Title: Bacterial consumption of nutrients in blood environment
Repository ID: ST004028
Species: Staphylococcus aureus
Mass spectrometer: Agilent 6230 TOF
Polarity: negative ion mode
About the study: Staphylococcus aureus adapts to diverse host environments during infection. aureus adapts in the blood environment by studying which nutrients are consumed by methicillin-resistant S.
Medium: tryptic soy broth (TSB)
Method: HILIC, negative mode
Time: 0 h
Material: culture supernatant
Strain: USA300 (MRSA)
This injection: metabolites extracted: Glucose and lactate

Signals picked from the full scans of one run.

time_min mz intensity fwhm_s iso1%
11.52 480.227 1.3e4 5 -
11.52 553.296 1.3e4 9 -
11.52 672.365 1.3e4 5 64
11.52 597.326 1.2e4 5 -
11.52 687.389 8.8e3 6 -
11.52 569.321 8.4e3 4 -
11.52 564.302 7.5e3 9 -
11.52 573.315 6.8e3 7 -
11.52 537.272 6.6e3 13 -
11.52 745.387 6.6e3 9 -
11.52 639.329 6.3e3 6 -
11.54 463.196 4.5e4 6 26
11.54 511.323 4.4e4 9 30
11.54 644.340 3.8e4 6 -
11.54 343.232 2.8e4 5 -
11.54 463.260 2.3e4 5 36
11.54 282.138 2.3e4 4 -
11.54 713.402 2.2e4 6 -
11.54 558.320 2.1e4 10 -
11.54 612.366 2.0e4 6 -
11.54 84.008 2.0e4 26 -
11.54 987.499 8.5e3 7 -
11.54 525.334 7.6e3 5 -
11.54 732.395 7.3e3 8 -
11.54 289.106 7.1e3 8 -
11.55 259.077 4.8e4 6 21
11.55 340.160 3.9e4 7 21
11.55 571.301 2.1e4 5 -
11.55 504.246 2.0e4 7 -
11.55 631.354 1.9e4 7 -
11.55 361.075 1.2e4 4 -
11.55 578.281 1.1e4 5 -
11.55 767.445 9.1e3 5 -
11.55 160.975 8.6e3 5 -
11.55 710.406 7.3e3 4 -
11.55 685.298 6.6e3 4 -
11.55 148.949 6.6e3 4 -
11.57 602.299 3.1e4 6 -
11.57 174.954 3.0e4 8 -
11.57 416.247 2.1e4 12 30
